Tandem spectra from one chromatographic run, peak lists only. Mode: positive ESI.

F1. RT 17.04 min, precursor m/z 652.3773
509.1986, 100 / 635.3668, 91 / 291.1833, 50 / 283.0358, 48
335.2154, 38 / 150.9414, 38 / 327.0699, 19 / 209.0589, 15
247.1541, 11 / 239.0125, 11 / 165.0394, 9 / 194.9946, 9
253.0545, 7 / 317.2822, 6

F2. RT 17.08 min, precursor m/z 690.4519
672.3401, 100 / 673.4486, 91 / 587.4998, 88 / 617.4330, 42
184.0705, 41 / 655.4409, 37 / 549.4650, 33 / 654.4280, 21
505.4514, 21 / 599.2242, 17 / 447.1847, 16 / 660.3689, 13
634.4307, 13 / 305.2633, 13

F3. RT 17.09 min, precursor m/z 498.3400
184.0720, 100 / 185.0756, 42 / 186.0762, 30 / 442.2155, 23
441.2119, 9 / 239.1285, 6 / 104.1059, 6 / 415.3175, 6
461.9508, 4 / 270.2769, 4 / 480.3300, 4 / 385.3405, 3
324.8645, 2 / 122.8978, 2

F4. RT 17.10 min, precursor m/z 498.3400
480.3228, 100 / 184.0156, 77 / 185.0029, 35 / 479.3523, 25
186.0105, 22 / 441.1929, 12 / 442.1936, 9 / 455.3175, 6
481.3912, 6 / 478.3155, 4 / 428.2815, 4 / 427.2617, 2
462.2381, 2 / 385.3583, 1

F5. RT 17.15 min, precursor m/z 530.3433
389.2710, 100 / 513.3246, 81 / 512.4744, 11 / 457.1883, 10
485.3417, 8 / 441.3110, 8 / 388.3131, 7 / 387.2831, 4
379.2314, 3 / 359.1713, 3 / 269.1824, 2 / 511.4023, 2
191.0346, 2 / 288.2643, 1

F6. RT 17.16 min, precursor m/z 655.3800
511.2249, 100 / 637.3477, 94 / 291.1931, 53 / 285.0547, 51
152.9455, 41 / 638.3392, 38 / 335.2145, 37 / 512.2045, 32
329.0915, 20 / 292.1962, 18 / 209.0689, 15 / 336.2255, 15
165.0505, 11 / 241.0159, 11

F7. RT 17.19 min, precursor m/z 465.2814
437.2234, 100 / 447.2497, 21 / 353.1861, 15 / 391.2316, 11
409.1690, 7 / 419.2309, 6 / 237.0577, 6 / 363.1294, 5
437.8280, 4 / 255.0748, 4 / 395.1725, 4 / 193.0702, 3
283.1357, 3 / 167.0451, 3

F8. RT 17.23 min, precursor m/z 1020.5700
779.4337, 100 / 835.5251, 84 / 1003.5359, 51 / 778.4325, 48
494.3600, 32 / 550.4162, 27 / 834.5858, 23 / 551.3489, 21
495.2708, 17 / 493.2595, 15 / 1002.5536, 14 / 549.3961, 13
777.4579, 5 / 985.6075, 5

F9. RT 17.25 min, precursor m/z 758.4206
741.4128, 100 / 493.2433, 97 / 184.0022, 43 / 740.6600, 19
573.3649, 12 / 617.5652, 7 / 289.1052, 5 / 529.4474, 5
723.5077, 4 / 711.3749, 4 / 392.3430, 3 / 742.0872, 3
373.1353, 3 / 685.3759, 3

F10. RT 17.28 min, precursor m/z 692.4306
619.3060, 100 / 675.4177, 91 / 674.4083, 26 / 563.2881, 21
601.3591, 19 / 184.0081, 16 / 657.3763, 16 / 632.5060, 7
545.3561, 5 / 507.4258, 5 / 586.3374, 5 / 575.3519, 5
291.2613, 5 / 581.2833, 4

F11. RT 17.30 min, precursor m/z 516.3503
500.3342, 100 / 499.3337, 39 / 373.1627, 33 / 374.1640, 18
209.0347, 4 / 235.0609, 3 / 500.9621, 3 / 335.2281, 3
291.1835, 3 / 461.2331, 2 / 336.2224, 2 / 292.1905, 2
165.0272, 2 / 481.2892, 1

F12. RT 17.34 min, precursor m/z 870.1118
496.0343, 100 / 853.1779, 17 / 339.9648, 16 / 514.0528, 7
496.7144, 4 / 852.4969, 3 / 468.0409, 1

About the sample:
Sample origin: Homo sapiens
Mass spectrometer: LTQ Orbitrap Velos
Preparation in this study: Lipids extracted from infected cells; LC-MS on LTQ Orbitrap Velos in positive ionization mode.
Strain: 2B4
Method: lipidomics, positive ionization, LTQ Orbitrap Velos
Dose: MOI 5
Material: cells
Treatment: mock infection
Time: 0 h post-infection
Data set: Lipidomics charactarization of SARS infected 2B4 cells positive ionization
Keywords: proteomics
